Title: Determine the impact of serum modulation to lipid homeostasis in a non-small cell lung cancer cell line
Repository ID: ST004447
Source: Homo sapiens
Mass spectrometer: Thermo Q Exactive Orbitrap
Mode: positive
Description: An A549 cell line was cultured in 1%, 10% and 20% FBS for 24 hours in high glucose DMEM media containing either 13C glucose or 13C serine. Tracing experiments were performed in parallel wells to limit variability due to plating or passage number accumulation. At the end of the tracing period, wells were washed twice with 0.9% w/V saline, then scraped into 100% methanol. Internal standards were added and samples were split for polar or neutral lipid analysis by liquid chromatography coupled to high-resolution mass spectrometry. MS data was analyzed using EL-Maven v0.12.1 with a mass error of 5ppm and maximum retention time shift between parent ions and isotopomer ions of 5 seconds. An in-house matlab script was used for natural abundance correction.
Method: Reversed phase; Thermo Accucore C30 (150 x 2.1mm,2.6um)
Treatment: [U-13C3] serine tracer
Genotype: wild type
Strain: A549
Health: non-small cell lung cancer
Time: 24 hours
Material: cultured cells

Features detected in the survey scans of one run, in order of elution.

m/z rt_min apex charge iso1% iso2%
250.038 18.90 8.0e4 - - -
679.468 18.92 1.7e5 - - -
694.328 18.92 1.1e5 - - -
806.569 18.92 1.1e5 - - -
287.079 18.92 8.0e4 - - -
663.495 18.93 6.3e5 1 39 -
540.534 18.93 2.5e5 1 37 -
689.512 18.93 2.0e5 1 44 -
763.415 18.93 9.7e4 - - -
287.200 18.93 8.2e4 - - -
635.539 18.93 3.0e5 1 41 -
820.521 18.93 2.8e5 1 54 28
343.295 18.93 1.6e5 - - -
538.145 18.93 1.1e5 - - -
1280.855 18.93 9.7e4 - - -
809.623 18.93 8.2e4 - - -
721.582 18.94 6.3e5 - - -
725.162 18.94 1.8e5 1 73 -
415.036 18.94 1.5e5 - - -
641.514 18.94 1.4e5 - - -
934.637 18.94 1.3e5 - - -
743.194 18.94 1.3e5 - - -
492.440 18.94 1.0e5 - - -
424.362 18.94 9.5e4 - - -
322.077 18.95 2.0e5 - - -
359.028 18.95 1.4e5 - - -
722.703 18.95 1.3e5 - - -
326.128 18.95 1.1e5 - - -
401.075 18.95 1.1e5 - - -
741.196 18.95 1.1e5 - - -
369.428 18.95 9.5e4 - - -
742.196 18.95 9.3e4 - - -
1148.324 18.95 8.3e4 - - -
310.143 18.95 8.3e4 - - -
802.574 18.95 8.1e4 - - -
861.617 18.96 1.7e5 - - -
756.531 18.96 1.3e5 - - -
300.061 18.96 1.0e5 - - -
360.362 18.96 9.9e4 - - -
557.408 18.96 9.7e4 - - -
645.273 18.96 9.5e4 - - -
980.276 18.96 9.4e4 - - -
864.569 18.96 8.7e4 - - -
782.639 18.97 5.8e5 1 21 -
503.107 18.97 3.4e5 1 36 -
786.250 18.97 3.3e5 1 70 51
850.632 18.97 1.9e5 - - -
804.489 18.97 1.1e5 - - -
694.327 18.97 1.1e5 - - -
780.211 18.97 8.6e4 - - -
773.614 18.98 5.0e5 - - -
782.545 18.98 2.9e5 1 50 -
692.691 18.98 1.9e5 - - -
420.222 18.98 1.4e5 - - -
996.308 18.98 1.4e5 1 75 -
430.088 18.98 1.0e5 - - -
708.544 18.98 9.5e4 - - -
322.185 18.98 9.5e4 - - -
860.614 18.99 3.1e5 - - -
797.652 18.99 2.8e5 1 48 -
841.640 18.99 1.7e5 - - -
850.249 18.99 1.5e5 - - -
497.259 18.99 1.0e5 - - -
209.080 18.99 9.9e4 - - -
842.601 19.00 1.7e5 - - -
820.585 19.00 1.6e5 - - -
235.118 19.00 1.0e5 - - -
596.566 19.01 2.9e5 - - -
817.588 19.01 2.2e5 - - -
269.153 19.01 8.6e4 - - -
754.574 19.02 3.4e5 1 45 -
754.534 19.02 2.5e5 1 45 -
383.399 19.02 1.1e5 - - -
285.100 19.02 9.8e4 - - -
450.233 19.02 9.8e4 - - -
906.672 19.02 9.3e4 - - -
481.443 19.02 8.7e4 - - -
591.533 19.03 2.2e5 1 48 -
541.291 19.03 1.3e5 - - -
310.143 19.03 1.1e5 - - -
241.101 19.03 1.1e5 - - -
1036.261 19.03 9.1e4 - - -
701.576 19.03 9.1e4 - - -
587.310 19.03 8.9e4 - - -
814.573 19.03 8.8e4 - - -
920.352 19.04 4.5e5 1 39 -
898.250 19.04 3.0e5 - - -
816.588 19.04 2.9e5 - - -
1197.628 19.04 1.7e5 1 63 -
380.241 19.04 1.3e5 - - -
254.161 19.04 1.2e5 - - -
597.568 19.04 1.1e5 - - -
603.607 19.04 1.1e5 - - -
698.510 19.04 1.1e5 - - -
227.022 19.04 9.5e4 - - -
590.229 19.04 9.5e4 - - -
1072.307 19.04 9.2e4 - - -
318.191 19.04 9.2e4 - - -
403.232 19.04 8.8e4 - - -
378.211 19.04 8.2e4 - - -
304.299 19.04 7.8e4 - - -
571.303 19.05 6.2e5 - - -
652.659 19.05 2.7e5 1 60 -
908.236 19.05 1.5e5 - - -
496.275 19.05 1.2e5 - - -
292.132 19.05 1.0e5 - - -
355.367 19.05 1.0e5 - - -
924.269 19.05 8.9e4 - - -
788.573 19.05 8.7e4 - - -
746.510 19.06 5.9e5 - - -
607.391 19.06 1.3e5 - - -
847.640 19.06 1.1e5 - - -
836.637 19.06 1.1e5 - - -
364.260 19.07 2.5e5 - - -
772.521 19.07 1.9e5 - - -
462.297 19.08 2.4e5 - - -
827.662 19.08 1.9e5 - - -
972.249 19.08 1.1e5 - - -
778.230 19.08 1.0e5 - - -
827.634 19.09 5.2e5 1 31 -
622.649 19.09 4.1e5 1 58 -
740.501 19.09 2.2e5 1 50 -
724.603 19.09 2.0e5 - - -
541.482 19.09 1.9e5 - - -
914.663 19.09 1.3e5 - - -
512.379 19.09 1.2e5 - - -
606.625 19.09 1.2e5 - - -
269.189 19.09 9.8e4 - - -
250.037 19.09 9.1e4 - - -
332.330 19.09 8.8e4 - - -
587.540 19.10 4.1e5 1 40 -
586.307 19.10 3.3e5 - - -
586.540 19.10 3.0e5 - - -
664.526 19.10 1.7e5 - - -
299.200 19.10 1.3e5 - - -
394.196 19.10 1.2e5 - - -
629.550 19.10 1.1e5 - - -
579.438 19.11 3.7e5 - - -
700.572 19.11 1.9e5 - - -
315.195 19.11 1.2e5 - - -
670.241 19.11 1.1e5 - - -
697.557 19.11 1.0e5 - - -
287.079 19.11 9.7e4 - - -
874.310 19.12 2.9e5 - - -
891.337 19.12 2.6e5 - - -
605.622 19.12 1.9e5 - - -
757.595 19.12 1.5e5 - - -
1100.274 19.12 1.2e5 - - -
248.058 19.12 1.2e5 - - -
852.249 19.12 1.0e5 - - -
542.390 19.12 9.1e4 - - -
1309.062 19.13 2.4e5 1 89 51
1287.078 19.13 1.9e5 1 68 -
1129.955 19.13 1.7e5 - - -
290.159 19.13 1.0e5 - - -
530.310 19.13 8.1e4 - - -
797.524 19.14 2.7e5 - - -
392.292 19.14 2.1e5 - - -
361.273 19.14 1.8e5 - - -
719.545 19.14 1.6e5 - - -
557.408 19.14 8.1e4 - - -
634.539 19.14 4.2e5 1 51 -
866.654 19.14 2.6e5 - - -
801.648 19.14 2.2e5 1 47 -
714.589 19.14 1.8e5 - - -
778.230 19.14 1.2e5 - - -
734.597 19.14 1.1e5 - - -
639.495 19.14 1.1e5 - - -
484.282 19.14 1.0e5 - - -
232.358 19.14 1.0e5 - - -
671.565 19.14 8.8e4 - - -
784.560 19.15 5.4e5 - - -
1114.352 19.15 3.0e5 1 105 95
567.499 19.15 2.2e5 - - -
790.512 19.15 2.1e5 - - -
605.454 19.16 5.8e5 1 40 -
796.521 19.16 5.7e5 - - -
1313.094 19.16 2.3e5 1 81 -
477.477 19.16 2.3e5 - - -
678.544 19.16 2.1e5 - - -
805.593 19.16 1.8e5 - - -
758.545 19.16 1.7e5 1 57 -
593.514 19.16 1.3e5 - - -
798.526 19.16 1.3e5 - - -
524.540 19.16 9.9e4 - - -
690.543 19.16 9.6e4 - - -
1151.015 19.16 9.3e4 - - -
612.556 19.17 5.5e5 - - -
1335.076 19.17 2.9e5 1 96 -
1155.970 19.17 2.5e5 1 69 -
563.541 19.17 2.1e5 1 47 -
670.561 19.17 1.9e5 - - -
1361.091 19.17 1.9e5 - - -
836.575 19.17 1.6e5 - - -
443.340 19.17 1.2e5 - - -
520.394 19.17 9.8e4 - - -
698.592 19.17 9.5e4 - - -
456.441 19.17 9.4e4 - - -
715.590 19.17 9.2e4 - - -
689.198 19.17 9.0e4 - - -
1182.990 19.18 1.4e5 - - -
1181.986 19.18 1.1e5 - - -
814.573 19.18 1.0e5 - - -
638.572 19.19 3.2e5 1 50 -
631.470 19.19 3.0e5 1 35 -
785.563 19.19 3.0e5 - - -
804.588 19.19 2.8e5 - - -
731.579 19.19 2.4e5 - - -
665.511 19.19 2.2e5 - - -
892.668 19.19 2.1e5 - - -
810.636 19.19 1.3e5 - - -
841.639 19.19 1.1e5 - - -
1362.094 19.20 1.5e5 - - -
413.120 19.20 9.7e4 - - -
696.650 19.20 8.8e4 - - -
1130.292 19.21 2.6e5 1 90 85
826.547 19.21 1.2e5 - - -
889.650 19.21 1.2e5 - - -
1220.343 19.21 9.5e4 - - -
360.323 19.21 8.3e4 - - -
886.628 19.21 8.1e4 - - -
818.224 19.22 2.5e5 1 73 47
686.570 19.22 1.5e5 - - -
1134.293 19.22 1.2e5 - - -
341.099 19.22 1.1e5 - - -
861.617 19.22 9.0e4 - - -
329.210 19.24 8.7e4 - - -
798.591 19.25 4.8e5 1 35 -
849.655 19.25 2.1e5 - - -
767.632 19.25 1.9e5 - - -
1133.292 19.25 1.6e5 - - -
616.529 19.25 1.5e5 - - -
798.539 19.25 1.4e5 - - -
372.318 19.25 1.2e5 - - -
694.327 19.25 1.1e5 - - -
763.415 19.25 1.0e5 - - -
750.733 19.25 8.8e4 - - -
818.602 19.26 6.3e5 1 51 -
817.694 19.26 1.9e5 - - -
844.618 19.26 1.4e5 - - -
615.450 19.26 8.9e4 - - -
209.080 19.26 7.7e4 - - -
792.549 19.27 3.9e5 1 35 55
629.550 19.27 3.5e5 1 36 -
551.550 19.27 3.0e5 1 36 -
807.634 19.27 2.6e5 1 65 -
580.593 19.27 1.7e5 - - -
394.196 19.27 1.1e5 - - -
685.435 19.27 1.0e5 - - -
852.647 19.28 3.5e5 1 55 -
848.651 19.28 2.5e5 - - -
863.634 19.28 2.4e5 - - -
704.547 19.28 2.4e5 - - -
644.668 19.28 1.2e5 - - -
738.542 19.28 1.1e5 - - -
613.555 19.29 3.4e5 - - -
598.603 19.29 2.7e5 - - -
600.519 19.29 2.0e5 - - -
852.567 19.29 1.3e5 - - -
679.430 19.29 1.1e5 - - -
768.633 19.29 1.1e5 - - -
403.232 19.29 8.7e4 - - -
800.554 19.30 4.1e5 1 63 -
816.688 19.30 3.8e5 - - -
793.701 19.30 1.6e5 - - -
853.590 19.30 1.5e5 - - -
219.195 19.30 1.5e5 - - -
538.145 19.30 8.7e4 - - -
358.367 19.30 8.3e4 - - -
566.551 19.31 3.1e5 1 44 -
778.601 19.31 2.1e5 2 70 -
548.540 19.31 1.7e5 - - -
465.215 19.31 1.2e5 - - -
380.241 19.31 9.5e4 - - -
813.115 19.32 3.6e5 - - -
846.636 19.32 2.9e5 1 57 -
630.331 19.32 2.1e5 - - -
371.326 19.32 1.6e5 - - -
728.602 19.32 1.6e5 1 70 -
781.619 19.32 1.4e5 - - -
600.468 19.32 1.2e5 - - -
343.105 19.32 9.0e4 - - -
269.068 19.32 8.6e4 - - -
787.104 19.33 4.2e5 - - -
852.587 19.33 2.9e5 - - -
895.574 19.33 2.4e5 - - -
572.327 19.33 2.2e5 - - -
798.089 19.33 2.2e5 - - -
801.111 19.33 1.9e5 - - -
1377.087 19.33 1.8e5 1 125 -
609.592 19.33 1.6e5 - - -
556.442 19.33 1.4e5 - - -
1355.106 19.33 1.2e5 1 134 -
496.275 19.33 1.1e5 - - -
556.296 19.33 1.1e5 - - -
972.249 19.33 1.1e5 - - -
530.310 19.33 9.5e4 - - -
783.608 19.33 8.8e4 - - -
636.556 19.34 4.3e5 - - -
868.556 19.34 4.0e5 1 67 36
916.678 19.34 3.9e5 1 65 27
596.328 19.34 2.3e5 - - -
1026.713 19.34 2.0e5 1 83 -
698.359 19.34 1.5e5 - - -
1381.122 19.34 1.2e5 1 124 -
645.272 19.34 1.1e5 - - -
537.487 19.34 1.1e5 - - -
588.316 19.34 1.0e5 - - -
499.366 19.34 9.7e4 - - -
1193.408 19.35 1.4e5 2 125 -
1191.892 19.35 1.2e5 - - -
844.224 19.35 1.2e5 - - -
778.231 19.35 1.0e5 - - -
718.538 19.35 1.0e5 - - -
324.237 19.35 8.2e4 - - -
878.584 19.35 5.0e5 1 54 -
1204.904 19.35 2.2e5 2 76 -
824.107 19.35 1.6e5 - - -
579.534 19.35 1.5e5 - - -
888.442 19.35 1.5e5 - - -
896.577 19.35 1.4e5 - - -
811.098 19.36 5.8e5 - - -
784.621 19.36 5.3e5 1 46 -
944.690 19.36 2.5e5 1 68 -
200.950 19.36 2.3e5 - - -
924.268 19.36 1.2e5 - - -
200.308 19.36 1.2e5 - - -
528.374 19.36 9.2e4 - - -
637.558 19.37 2.1e5 - - -
1070.327 19.37 1.5e5 1 83 -
805.356 19.37 1.4e5 - - -
703.573 19.37 1.4e5 - - -
1094.867 19.37 1.2e5 - - -
794.565 19.38 2.4e5 - - -
631.565 19.38 1.8e5 1 53 -
557.408 19.38 1.1e5 - - -
424.363 19.38 1.0e5 - - -
551.631 19.38 1.0e5 - - -
684.577 19.39 1.6e5 - - -
756.633 19.39 1.2e5 - - -
906.671 19.39 1.1e5 - - -
908.235 19.39 9.6e4 - - -
686.570 19.40 5.1e5 1 48 -
356.068 19.40 1.4e5 - - -
484.348 19.40 1.2e5 - - -
601.521 19.40 1.2e5 - - -
408.222 19.40 8.0e4 - - -
712.338 19.41 2.3e5 - - -
793.629 19.41 2.0e5 - - -
784.527 19.41 1.5e5 - - -
1036.261 19.41 1.0e5 - - -
318.191 19.41 9.1e4 - - -
833.649 19.42 6.0e5 1 55 29
762.411 19.42 2.6e5 1 35 -
730.574 19.42 1.9e5 - - -
712.587 19.42 1.8e5 - - -
724.680 19.42 1.2e5 - - -
577.126 19.42 1.0e5 - - -
310.143 19.42 9.9e4 - - -
541.291 19.42 8.8e4 - - -
798.633 19.43 5.0e5 - - -
790.532 19.43 4.3e5 1 57 68
823.605 19.43 2.9e5 - - -
248.059 19.43 1.3e5 - - -
341.304 19.43 1.1e5 - - -
817.211 19.43 1.0e5 - - -
860.614 19.43 9.0e4 - - -
268.978 19.43 8.9e4 - - -
860.271 19.44 2.4e5 1 61 53
786.533 19.44 1.0e5 - - -
538.163 19.44 9.9e4 - - -
369.428 19.44 9.3e4 - - -
542.391 19.44 8.1e4 - - -
808.665 19.44 8.1e4 - - -
815.213 19.45 1.1e5 - - -
852.249 19.45 8.7e4 - - -
776.557 19.46 5.2e5 1 61 -
660.556 19.46 1.6e5 1 53 -
415.036 19.46 1.2e5 - - -
893.777 19.46 1.2e5 - - -
816.213 19.46 1.1e5 - - -
607.391 19.46 7.8e4 - - -
450.233 19.47 1.1e5 - - -
290.160 19.47 8.0e4 - - -
822.601 19.48 3.8e5 - - -
757.584 19.48 3.1e5 - - -
738.540 19.48 2.5e5 1 47 -
419.315 19.48 1.0e5 - - -
557.409 19.48 8.8e4 - - -
397.237 19.48 8.1e4 - - -
1189.373 19.49 3.3e5 1 77 -
977.315 19.49 2.6e5 1 42 -
824.607 19.49 2.2e5 - - -
960.288 19.49 1.5e5 - - -
641.511 19.49 1.4e5 - - -
588.316 19.49 1.2e5 - - -
332.331 19.49 1.1e5 - - -
1005.345 19.49 1.0e5 - - -
269.153 19.49 9.6e4 - - -
304.299 19.49 8.2e4 - - -
